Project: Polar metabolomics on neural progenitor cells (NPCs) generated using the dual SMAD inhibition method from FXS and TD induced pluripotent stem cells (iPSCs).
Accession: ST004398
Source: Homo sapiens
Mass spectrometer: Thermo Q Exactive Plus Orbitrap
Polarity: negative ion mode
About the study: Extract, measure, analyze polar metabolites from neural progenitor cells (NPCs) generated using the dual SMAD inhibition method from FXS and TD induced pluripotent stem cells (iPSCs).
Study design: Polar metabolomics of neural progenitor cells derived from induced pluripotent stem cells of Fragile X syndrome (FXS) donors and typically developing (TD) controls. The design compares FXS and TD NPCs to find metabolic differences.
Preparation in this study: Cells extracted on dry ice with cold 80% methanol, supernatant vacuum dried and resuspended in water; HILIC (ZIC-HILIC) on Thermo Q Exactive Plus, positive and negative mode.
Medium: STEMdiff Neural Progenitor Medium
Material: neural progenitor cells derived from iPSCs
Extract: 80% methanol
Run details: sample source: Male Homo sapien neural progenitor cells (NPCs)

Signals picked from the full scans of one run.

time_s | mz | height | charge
247 | 106.040 | 3.1e7 | -
247 | 87.007 | 1.5e6 | -
248 | 105.045 | 2.6e6 | -
253 | 106.040 | 3.8e7 | -
253 | 107.035 | 1.5e7 | -
253 | 83.024 | 1.1e7 | 1
253 | 120.055 | 3.2e6 | -
254 | 220.101 | 3.7e7 | 1
254 | 87.007 | 2.8e6 | 1
254 | 441.210 | 2.6e6 | 1
254 | 89.023 | 1.9e6 | -
260 | 89.023 | 2.0e6 | -
261 | 105.045 | 2.8e6 | -
261 | 81.044 | 2.5e6 | -
261 | 107.043 | 2.1e6 | -
263 | 138.066 | 1.5e6 | -
263 | 437.214 | 2.9e6 | 1
264 | 218.103 | 4.3e7 | 1
264 | 82.040 | 2.4e6 | -
264 | 99.019 | 2.3e6 | -
264 | 94.003 | 2.0e6 | -
264 | 98.023 | 1.5e6 | -
265 | 106.040 | 4.5e7 | 1
265 | 107.035 | 2.0e7 | 1
267 | 109.039 | 1.0e7 | 1
267 | 132.056 | 1.0e7 | 1
267 | 145.051 | 8.6e6 | 1
267 | 91.029 | 6.7e6 | -
267 | 131.035 | 5.0e6 | 1
267 | 120.055 | 4.4e6 | 1
267 | 134.035 | 4.2e6 | 1
267 | 148.051 | 4.1e6 | 1
267 | 105.045 | 3.9e6 | 1
267 | 130.040 | 3.9e6 | 1
267 | 118.040 | 3.9e6 | 1
267 | 92.024 | 3.8e6 | -
267 | 171.067 | 3.7e6 | 1
267 | 157.051 | 3.6e6 | 1
267 | 122.035 | 3.6e6 | -
267 | 136.050 | 3.5e6 | 1
267 | 121.051 | 3.4e6 | 1
267 | 133.051 | 3.4e6 | 1
267 | 163.062 | 3.0e6 | 1
267 | 159.067 | 3.0e6 | -
267 | 150.066 | 2.9e6 | -
267 | 123.055 | 2.8e6 | 1
267 | 186.078 | 2.5e6 | 1
267 | 175.062 | 2.3e6 | 1
267 | 147.067 | 2.3e6 | 1
267 | 93.008 | 2.2e6 | -
267 | 90.008 | 2.1e6 | -
267 | 162.066 | 2.1e6 | -
267 | 121.040 | 2.0e6 | -
267 | 110.035 | 1.9e6 | -
267 | 172.062 | 1.7e6 | -
267 | 177.077 | 1.7e6 | -
267 | 189.077 | 1.6e6 | -
267 | 144.056 | 1.6e6 | 1
267 | 173.046 | 1.6e6 | 1
267 | 149.046 | 1.6e6 | -
267 | 146.071 | 1.5e6 | -
267 | 146.035 | 1.5e6 | -
267 | 187.062 | 1.4e6 | -
267 | 198.078 | 1.4e6 | 1
267 | 173.082 | 1.4e6 | -
267 | 160.051 | 1.4e6 | 1
272 | 92.024 | 1.7e6 | -
274 | 121.028 | 1.8e6 | -
278 | 130.050 | 2.9e6 | 1
278 | 88.039 | 1.6e6 | -
280 | 106.040 | 2.3e7 | 1
280 | 120.055 | 2.3e6 | -
280 | 134.035 | 2.3e6 | -
280 | 89.023 | 2.0e6 | 1
285 | 106.040 | 2.6e7 | -
288 | 164.071 | 1.1e7 | 1
290 | 94.979 | 5.4e6 | -
297 | 107.035 | 1.2e7 | -
297 | 89.023 | 8.9e6 | -
297 | 134.035 | 2.9e6 | -
297 | 120.055 | 2.7e6 | -
297 | 123.055 | 2.2e6 | -
297 | 107.043 | 1.8e6 | -
301 | 106.040 | 2.9e7 | -
301 | 91.029 | 4.2e6 | -
301 | 160.061 | 3.5e6 | 1
301 | 93.033 | 2.3e6 | -
302 | 89.023 | 1.0e8 | -
308 | 89.023 | 3.1e8 | -
310 | 106.040 | 3.2e7 | -
310 | 187.041 | 2.9e7 | 1
310 | 186.045 | 7.7e6 | 1
310 | 120.055 | 2.4e6 | -
310 | 93.033 | 2.2e6 | -
310 | 87.007 | 1.5e6 | -
310 | 270.976 | 1.5e6 | -
312 | 89.023 | 2.9e8 | 1
312 | 146.045 | 2.1e6 | -
312 | 288.986 | 1.3e6 | -
314 | 107.035 | 1.5e7 | 1
314 | 83.024 | 9.6e6 | -
314 | 109.039 | 8.3e6 | -
314 | 132.056 | 6.7e6 | -
314 | 148.051 | 3.3e6 | -
314 | 134.035 | 3.3e6 | -
314 | 82.028 | 2.9e6 | 1
314 | 120.055 | 2.8e6 | -
314 | 92.024 | 2.8e6 | 1
314 | 122.035 | 2.6e6 | 1
314 | 105.045 | 2.6e6 | -
314 | 118.040 | 2.5e6 | -
314 | 121.051 | 2.3e6 | -
314 | 123.055 | 2.1e6 | 1
314 | 81.044 | 1.7e6 | -
314 | 108.019 | 1.6e6 | -
314 | 93.008 | 1.5e6 | -
315 | 145.051 | 7.3e6 | 1
315 | 94.979 | 6.8e6 | -
315 | 121.028 | 1.7e6 | -
315 | 90.008 | 1.4e6 | -
315 | 144.056 | 1.3e6 | -
317 | 89.023 | 1.8e8 | 1
317 | 130.086 | 9.9e6 | 1
317 | 123.044 | 2.2e6 | -
322 | 132.056 | 4.9e6 | -
322 | 93.033 | 2.2e6 | -
322 | 105.044 | 2.0e6 | -
324 | 217.083 | 2.9e6 | 1
325 | 89.023 | 6.1e7 | -
328 | 455.182 | 4.5e6 | 1
328 | 121.028 | 1.9e6 | -
329 | 79.955 | 2.3e6 | -
329 | 81.044 | 1.7e6 | -
329 | 123.055 | 1.5e6 | -
331 | 106.040 | 2.5e7 | 1
331 | 109.039 | 6.4e6 | -
331 | 148.051 | 2.6e6 | -
332 | 83.024 | 7.7e6 | -
332 | 92.024 | 2.5e6 | -
332 | 134.035 | 2.5e6 | -
332 | 129.037 | 2.2e6 | -
332 | 237.075 | 2.0e6 | -
333 | 237.101 | 2.9e6 | -
334 | 237.079 | 5.0e6 | -
334 | 237.081 | 4.7e6 | -
334 | 120.055 | 2.1e6 | -
334 | 259.073 | 1.9e6 | 1
334 | 122.975 | 1.7e6 | -
334 | 108.019 | 1.5e6 | -
334 | 475.190 | 6.1e7 | 1
335 | 128.034 | 4.0e7 | -
335 | 79.955 | 3.5e6 | -
335 | 237.091 | 5.9e8 | 1
336 | 238.089 | 3.1e6 | -
336 | 123.044 | 2.3e6 | -
338 | 109.039 | 5.7e6 | -
338 | 235.076 | 1.4e6 | -
339 | 105.044 | 1.7e6 | -
348 | 106.040 | 2.3e7 | -
348 | 91.029 | 3.8e6 | -
348 | 497.173 | 5.0e6 | 1
348 | 429.119 | 1.8e6 | 1
351 | 146.045 | 1.5e7 | -
351 | 411.057 | 1.6e6 | -
352 | 91.029 | 4.0e6 | -
352 | 116.034 | 2.1e6 | -
353 | 98.023 | 1.6e6 | -
355 | 74.023 | 1.3e6 | -
356 | 147.048 | 1.5e6 | -
358 | 89.023 | 1.6e7 | -
359 | 130.086 | 2.2e6 | -
362 | 106.040 | 2.7e7 | -
362 | 107.035 | 1.2e7 | -
362 | 132.056 | 6.9e6 | -
362 | 120.056 | 2.2e6 | -
366 | 89.023 | 1.6e7 | -
378 | 131.035 | 2.5e6 | -
381 | 191.019 | 2.5e6 | 1
381 | 129.018 | 2.3e6 | 1
383 | 106.040 | 3.2e7 | -
383 | 105.045 | 2.3e6 | -
385 | 116.070 | 6.9e6 | 1
386 | 91.029 | 5.0e6 | -
388 | 120.055 | 2.8e6 | -
391 | 93.033 | 2.4e6 | -
391 | 82.040 | 1.8e6 | -
392 | 106.040 | 3.0e7 | -
392 | 107.035 | 1.3e7 | -
392 | 158.045 | 2.6e6 | 1
392 | 105.045 | 2.6e6 | -
392 | 81.044 | 2.5e6 | -
392 | 108.019 | 1.4e6 | -
398 | 94.979 | 8.0e6 | -
399 | 114.055 | 2.1e7 | 1
402 | 120.055 | 3.0e6 | -
405 | 180.066 | 1.1e7 | 1
405 | 91.029 | 4.2e6 | -
405 | 383.123 | 1.8e6 | 1
406 | 202.048 | 1.6e6 | 1
410 | 89.023 | 1.2e7 | -
